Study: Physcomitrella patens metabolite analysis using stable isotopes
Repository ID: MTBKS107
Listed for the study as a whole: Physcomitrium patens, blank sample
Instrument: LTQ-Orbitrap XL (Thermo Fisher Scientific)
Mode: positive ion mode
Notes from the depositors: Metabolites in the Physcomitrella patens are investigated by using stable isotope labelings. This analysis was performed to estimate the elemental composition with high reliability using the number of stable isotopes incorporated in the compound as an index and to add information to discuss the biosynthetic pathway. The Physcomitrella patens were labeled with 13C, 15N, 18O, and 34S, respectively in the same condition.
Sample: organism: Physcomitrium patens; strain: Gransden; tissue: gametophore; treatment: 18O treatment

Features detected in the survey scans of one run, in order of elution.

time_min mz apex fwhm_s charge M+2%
6.24 1057.336 2.0e5 8 - -
6.24 582.083 1.8e5 10 - -
6.24 627.148 1.8e5 8 1 -
6.27 134.056 1.7e6 6 1 1
6.31 244.093 3.1e5 8 - -
6.31 136.507 1.7e5 12 - -
6.34 191.103 8.6e5 9 1 2
6.34 429.100 2.2e5 11 - -
6.45 519.178 6.8e5 10 1 23
6.45 441.101 3.1e5 6 - -
6.45 279.048 2.2e5 8 - -
6.45 209.139 2.0e5 8 2 -
6.45 272.134 1.9e5 8 - -
6.49 276.119 2.5e6 10 1 4
6.49 618.236 4.8e5 10 1 31
6.49 783.217 4.6e5 10 1 44
6.49 116.071 3.9e5 10 - -
6.49 134.081 1.9e5 10 - -
6.52 360.150 1.1e7 20 1 22
6.52 702.267 2.6e6 16 1 46
6.52 286.092 1.4e6 8 1 6
6.52 339.115 1.1e6 8 1 11
6.52 321.104 4.5e5 8 1 -
6.52 1185.401 3.8e5 10 1 95
6.52 145.050 3.7e5 6 1 8
6.52 501.168 3.6e5 8 1 23
6.52 381.079 3.6e5 22 1 22
6.52 364.158 2.8e5 20 1 7
6.52 706.275 2.7e5 16 1 -
6.52 127.039 2.6e5 6 - -
6.52 843.284 2.4e5 10 1 47
6.55 325.113 4.3e6 10 1 22
6.55 343.123 2.6e6 16 1 21
6.55 159.051 2.3e6 10 1 -
6.55 685.240 1.2e6 14 1 52
6.55 1044.383 1.2e6 14 1 77
6.55 388.181 1.2e6 10 1 23
6.55 523.187 8.0e5 14 1 33
6.55 163.060 7.9e5 8 1 12
6.55 505.177 5.8e5 10 1 33
6.55 195.088 5.7e5 76 - -
6.55 289.092 5.6e5 11 1 14
6.55 522.203 3.9e5 10 1 30
6.55 1388.505 2.0e5 11 1 47
6.55 307.102 2.0e5 16 1 15
6.55 259.081 1.8e5 14 1 -
6.55 161.092 1.7e5 12 - -
6.58 361.134 4.0e5 10 1 23
6.58 1027.357 3.0e5 10 1 70
6.58 487.166 1.8e5 10 - -
6.58 1386.501 1.8e5 11 1 -
6.62 241.122 2.3e6 10 1 4
6.62 354.108 5.5e5 8 1 -
6.62 196.067 1.8e5 10 - -
6.62 542.144 1.7e5 18 2 -
6.64 196.064 8.6e6 10 1 4
6.64 555.207 3.2e6 8 1 25
6.64 391.120 2.9e6 8 1 9
6.64 213.090 1.6e6 10 1 4
6.64 897.324 1.5e6 8 1 50
6.64 538.180 5.8e5 8 1 27
6.64 376.127 5.2e5 8 1 10
6.64 541.141 2.5e5 18 - -
6.64 738.151 2.1e5 20 1 41
6.64 358.117 1.7e5 8 - -
6.68 370.083 3.2e5 22 2 -
6.68 467.612 1.9e5 10 2 -
6.68 308.128 1.8e5 10 - -
6.68 296.553 1.7e5 8 - -
6.71 219.538 3.5e5 16 1 -
6.71 204.087 2.5e5 6 1 5
6.78 205.118 1.7e5 14 - -
6.81 522.203 2.1e5 13 - -
6.89 232.980 2.1e5 18 - -
6.89 141.959 2.0e5 21 - -
6.89 182.985 1.8e5 21 1 -
6.93 242.087 2.0e5 19 1 -
6.96 374.166 2.4e5 11 1 12
7.00 230.096 8.8e5 8 1 -
7.00 296.134 4.2e5 8 - -
7.00 238.038 2.5e5 10 - -
7.00 231.613 2.5e5 8 2 -
7.00 237.006 2.1e5 10 - -
7.03 137.081 1.3e6 8 1 7
7.03 206.102 7.2e5 8 1 -
7.03 326.066 5.2e5 8 - -
7.03 164.040 3.4e5 6 - -
7.03 217.106 3.4e5 8 - -
7.03 522.203 2.4e5 8 1 22
7.06 256.081 6.1e6 8 1 7
7.06 356.119 3.1e6 8 1 21
7.06 101.060 1.9e6 8 1 3
7.06 177.039 1.8e6 6 1 10
7.06 339.092 1.3e6 8 1 22
7.06 277.103 7.3e5 8 1 5
7.06 330.140 6.5e5 8 1 -
7.06 124.039 4.8e5 8 1 -
7.06 344.134 3.1e5 6 1 -
7.06 405.162 2.7e5 6 1 -
7.06 386.067 2.5e5 8 - -
7.06 219.098 2.1e5 8 - -
7.06 348.070 2.0e5 6 - -
7.06 316.160 1.9e5 8 - -
7.09 325.022 3.8e5 10 1 12
7.09 308.085 2.4e5 12 - -
7.09 309.088 2.0e5 12 - -
7.09 324.014 1.7e5 8 - -
7.16 321.962 7.1e5 14 - -
7.16 322.970 5.6e5 29 1 14
7.16 293.008 2.9e5 19 1 12
7.23 118.086 2.1e6 11 1 1
7.23 195.088 7.0e5 110 - -
7.46 229.975 4.1e5 83 1 7
8.62 141.959 2.2e5 70 - -
8.79 182.985 2.0e5 138 - -
9.01 141.959 2.5e5 23 - -
9.39 256.082 1.7e5 18 1 6
9.82 195.088 6.8e5 72 1 -
9.82 141.959 2.6e5 41 - -
10.12 356.119 9.8e5 10 1 19
10.12 310.095 4.5e5 7 - -
10.12 177.039 3.8e5 10 - -
10.12 308.091 3.4e5 7 - -
10.12 339.092 3.1e5 10 - -
10.16 238.074 1.2e6 9 1 8
10.19 195.088 6.4e5 40 - -
10.28 141.959 2.4e5 35 - -
10.79 195.088 6.5e5 41 - -
10.84 141.959 2.4e5 39 - -
11.01 182.985 1.9e5 16 - -
11.14 141.959 2.0e5 18 - -
11.91 308.085 1.9e5 21 2 -
11.91 309.088 1.7e5 21 1 2
12.25 195.088 6.2e5 33 - -
12.38 314.145 2.0e5 15 1 -
12.38 132.102 1.7e5 8 - -
12.42 356.137 2.7e5 10 1 -
12.46 284.134 1.9e6 9 1 14
12.46 312.165 7.7e5 9 1 14
12.46 267.107 2.3e5 9 1 14
12.46 105.055 2.0e5 7 - -
12.50 132.102 6.4e5 9 - -
12.61 132.102 2.0e6 7 1 1
12.73 182.081 7.7e5 9 1 14
12.73 274.176 2.0e5 9 1 -
13.02 132.102 1.5e6 9 1 1
13.17 402.161 2.4e5 14 1 14
13.22 383.145 3.8e5 15 1 -
13.22 385.149 2.5e5 12 1 9
13.22 373.263 2.3e5 12 1 -
13.22 187.135 1.7e5 10 2 -
13.26 182.985 2.5e5 209 - -
13.43 284.134 2.7e5 10 1 12
13.47 172.157 1.7e5 18 - -
13.59 188.092 1.8e5 12 1 -
13.63 306.101 1.7e5 10 - -
13.68 288.192 7.2e5 15 1 2
13.68 343.307 2.6e5 10 1 -
13.68 221.092 1.9e5 10 1 -
13.76 348.129 3.4e5 15 1 -
13.76 279.107 1.9e5 10 1 16
13.84 430.135 2.5e5 10 1 19
13.88 314.145 3.9e5 13 1 10
13.92 195.088 6.3e5 107 - -
13.92 302.069 2.3e5 13 1 17
14.12 494.198 2.5e5 9 1 10
14.23 298.150 2.3e6 11 1 9
14.23 375.275 1.0e6 20 1 4
14.23 188.141 9.2e5 17 2 -
14.23 326.181 9.0e5 11 1 8
14.23 281.123 4.4e5 11 1 9
14.23 648.273 2.4e5 8 1 15
14.23 578.266 1.9e5 8 - -
14.27 195.088 5.8e5 30 - -
14.30 232.980 4.6e5 328 - -
14.41 263.096 1.7e5 8 1 -
14.45 357.322 9.5e5 12 1 2
14.45 328.160 4.6e5 8 1 10
14.48 179.165 1.4e6 13 2 -
14.48 247.129 6.0e5 7 1 4
14.51 163.152 3.6e6 5 2 -
14.54 119.070 3.1e5 7 1 -
14.56 298.150 1.8e6 10 1 9
14.56 326.181 3.1e5 12 1 9
14.56 281.123 1.8e5 10 1 8
14.59 119.070 3.3e5 7 1 -
14.65 325.296 9.8e6 15 1 1
14.65 442.138 5.7e5 8 1 10
14.65 252.207 1.7e5 15 1 -
14.68 163.152 7.0e6 10 2 -
14.73 182.985 2.1e5 13 - -
14.92 195.088 6.0e5 22 - -
14.96 357.268 7.0e5 16 1 4
14.96 370.134 4.6e5 10 1 18
14.96 179.138 3.8e5 12 2 -
15.12 382.171 2.5e6 9 1 8
15.12 220.118 3.3e5 9 1 -
15.12 427.229 2.8e5 9 1 7
15.16 166.086 1.3e6 6 1 2
15.16 321.166 1.0e6 10 1 6
15.16 276.108 5.9e5 10 1 7
15.22 166.086 6.4e6 9 1 1
15.25 120.081 4.7e5 7 1 -
15.25 460.182 3.6e5 7 1 9
15.28 389.291 2.2e6 11 1 4
15.28 195.149 1.8e6 11 2 -
15.28 312.129 1.0e6 9 1 7
15.28 340.160 2.8e5 9 1 8
15.34 311.124 3.8e5 10 - -
15.42 195.088 6.4e5 24 - -
15.46 392.101 6.8e5 9 1 8
15.53 414.161 1.8e5 7 1 13
15.55 170.159 3.9e7 14 1 -
15.55 312.165 3.8e5 8 1 11
15.58 171.163 6.3e5 7 - -
15.65 339.311 4.0e7 12 1 2
15.65 170.159 3.8e7 11 2 -
15.65 195.149 1.0e6 6 - -
15.65 170.659 7.9e5 14 2 -
15.65 252.207 7.7e5 12 1 -
15.65 280.238 7.1e5 12 1 -
15.65 210.160 7.0e5 10 1 -
15.65 252.243 1.9e5 12 1 -
15.65 170.664 1.8e5 7 - -
15.70 220.118 1.7e5 9 1 -
15.73 195.149 1.6e6 7 2 -
15.73 389.291 1.0e6 11 1 3
15.87 238.191 1.7e5 11 1 -
15.90 754.288 4.8e5 9 1 19
15.93 170.160 2.7e6 11 - -
16.02 392.101 9.0e6 9 1 10
16.02 462.161 2.7e5 9 1 70
16.20 332.134 4.6e5 12 1 -
16.20 345.265 2.9e5 10 1 -
16.20 334.138 1.7e5 12 1 15
16.24 398.156 3.7e5 10 1 -
16.24 400.160 2.2e5 10 1 5
16.28 195.088 6.1e5 45 - -
16.37 180.644 1.9e5 12 - -
16.43 281.113 4.7e5 9 1 4
16.46 359.280 6.6e6 11 1 2
16.46 180.144 4.6e6 5 2 -
16.55 180.144 8.7e5 8 - -
16.55 195.088 6.4e5 69 - -
16.55 521.246 5.6e5 8 1 8
16.55 476.188 5.5e5 8 1 8
16.58 347.097 2.1e5 11 1 17
16.58 382.134 2.0e5 11 1 18
16.62 384.150 1.7e5 12 1 12
16.79 342.176 8.8e5 10 1 7
16.79 376.124 2.8e5 10 1 -
16.83 309.181 4.7e5 10 1 7
16.87 413.142 4.4e5 10 1 5
17.03 261.144 2.2e6 9 1 4
17.15 384.150 5.3e5 9 1 10
17.15 367.124 2.9e5 9 1 10
17.15 391.253 2.5e5 12 1 -
17.15 196.130 1.7e5 12 2 -
17.19 359.280 9.6e5 9 1 2
17.19 180.144 6.4e5 7 2 -
17.34 468.171 1.7e6 8 1 12
17.37 413.191 3.8e5 11 1 -
17.40 373.296 9.9e6 9 1 2
17.40 411.186 3.0e5 11 1 -
17.43 187.152 8.3e6 6 2 -
17.43 170.160 1.7e5 9 2 -
17.46 339.312 1.9e5 11 1 -
17.56 261.144 1.9e6 9 1 3
17.64 373.296 7.5e6 8 1 2
17.64 205.097 6.5e6 8 - -
17.64 187.152 5.4e6 7 2 -
17.64 188.071 1.2e6 8 1 1
17.64 409.187 2.0e5 6 1 -
17.67 135.102 2.6e5 14 - -
17.69 321.184 1.8e5 9 1 24
17.79 323.197 3.4e5 11 1 7
17.83 182.985 1.8e5 103 - -
18.04 462.161 6.0e5 12 1 69
18.04 316.212 4.2e5 12 1 -
18.04 466.170 2.3e5 12 1 14
18.16 323.197 2.8e5 10 1 -
18.16 548.161 2.7e5 12 1 79
18.25 427.157 1.7e5 10 1 -
18.29 261.181 1.7e5 10 1 -
18.45 295.129 1.1e6 9 1 3
18.45 415.195 3.1e5 11 1 8
18.49 275.196 1.7e6 11 1 1
18.49 413.190 8.4e5 11 1 -
18.49 411.186 6.5e5 11 1 -
18.52 390.140 8.3e5 11 1 -
18.52 392.144 2.7e5 9 1 12
18.68 344.134 4.0e5 12 1 -
18.68 346.138 1.9e5 12 1 -
18.72 273.217 1.8e5 10 1 -
18.84 206.657 2.3e6 8 2 -
18.84 412.307 2.2e6 8 1 3
18.87 373.296 1.7e5 11 1 -
18.90 229.155 2.6e5 11 1 -
18.98 296.160 1.1e6 9 1 4
19.02 428.176 3.6e5 9 1 11
19.06 337.212 2.9e5 12 1 8
19.09 155.154 1.2e6 9 1 -
19.09 388.254 1.8e5 9 1 -
19.21 259.202 1.8e5 10 1 -
19.25 316.212 5.4e5 10 1 -
19.51 273.217 8.3e5 10 1 -
19.51 195.088 6.1e5 127 - -
19.71 404.155 2.2e5 12 1 23
19.71 432.281 2.0e5 10 1 -
19.75 334.140 8.2e5 10 1 7
19.75 390.140 2.6e5 10 1 7
19.92 548.161 4.0e5 12 1 75
19.92 552.170 1.7e5 12 1 17
20.00 378.202 1.8e5 10 1 -
20.04 538.213 2.0e5 13 1 17
20.04 382.161 1.9e5 9 1 -
20.11 273.210 2.6e5 8 - -
20.11 545.427 2.5e5 10 1 -
20.11 273.222 2.4e5 6 1 78
20.14 273.217 1.8e7 10 1 1
20.24 259.202 3.5e5 9 1 -
20.24 476.307 2.0e5 11 1 -
20.32 340.197 2.0e5 9 1 16
20.40 382.161 1.6e6 12 1 6
20.40 400.124 2.2e5 9 1 -
20.55 390.139 8.6e5 10 1 8
20.72 305.189 6.4e5 12 1 4
20.72 520.333 1.8e5 12 1 -
20.75 273.217 8.0e5 9 1 -
20.88 520.221 3.5e5 14 1 13
20.88 518.217 2.5e5 14 1 -
20.92 340.160 3.7e5 9 1 8
20.92 410.202 3.1e5 9 1 20
20.95 195.088 6.3e5 118 - -
20.95 430.135 2.9e5 9 1 -
20.99 287.233 6.5e6 9 1 1
21.03 307.202 3.6e5 9 1 -
21.14 360.129 1.7e6 9 1 9
21.14 702.224 2.3e5 9 1 20
21.14 388.160 2.2e5 9 1 8
21.25 392.218 5.6e5 10 1 12
21.29 384.187 1.7e5 10 1 -
21.61 490.229 6.2e5 7 1 89
21.61 189.127 2.4e5 7 1 -
21.61 494.237 2.2e5 7 1 13
21.61 352.160 1.9e5 9 - -
21.64 573.459 1.0e6 8 1 -
21.67 287.232 6.4e7 10 1 1
21.67 288.231 4.9e5 8 - -
21.69 287.242 2.5e5 10 1 -
21.69 287.244 2.2e5 10 1 -
21.69 287.216 1.9e5 10 1 -
21.72 360.129 1.7e7 10 1 9
21.72 702.224 4.2e6 8 1 22
21.72 591.156 1.2e6 8 1 17
21.72 497.114 1.0e6 8 1 15
21.72 479.103 6.7e5 8 1 17
21.72 438.048 6.0e5 13 1 8
21.72 739.117 4.9e5 10 1 19
21.72 685.198 4.2e5 8 1 17
21.72 325.092 3.7e5 10 1 7
21.72 541.110 3.4e5 8 2 -
21.72 461.093 3.4e5 6 1 14
21.72 573.145 3.3e5 8 1 17
21.72 370.062 3.0e5 10 2 -
21.72 1044.320 2.9e5 6 1 37
21.72 712.157 2.5e5 8 2 -
21.72 1081.212 2.3e5 10 1 53
21.72 252.087 2.3e5 10 1 -
21.75 388.160 3.8e5 12 1 7
21.75 289.071 1.9e5 10 1 -
21.75 397.022 1.7e5 12 1 -
21.78 219.528 2.0e5 15 2 -
21.90 188.128 2.9e5 8 1 2
21.94 233.186 2.0e5 12 - -
22.01 346.212 1.2e6 9 1 1
22.08 623.260 3.2e5 9 1 88
22.08 627.269 1.9e5 11 1 50
22.08 621.256 1.9e5 11 1 -
22.12 426.198 2.0e6 9 1 19
22.12 391.160 7.1e5 9 1 15
22.12 373.150 2.4e5 9 1 15
22.12 454.229 2.2e5 9 1 17
22.12 463.091 2.0e5 9 1 16
22.12 409.171 1.7e5 16 1 20
22.35 395.193 4.9e6 11 1 1
22.35 412.220 4.2e6 11 1 -
22.35 377.182 3.6e6 8 1 -
22.35 397.197 3.4e6 11 1 9
22.35 414.224 2.9e6 11 1 9
22.35 379.187 2.4e6 8 1 8
22.35 791.384 8.6e5 8 1 49
22.35 440.251 8.4e5 13 1 -
22.35 789.379 5.8e5 8 1 -
22.35 442.255 5.4e5 13 1 9
22.35 449.113 5.2e5 13 1 63
22.35 359.172 3.6e5 8 1 -
22.35 231.051 3.6e5 8 1 7
22.35 361.176 2.5e5 8 1 7
22.35 811.418 1.7e5 8 1 15
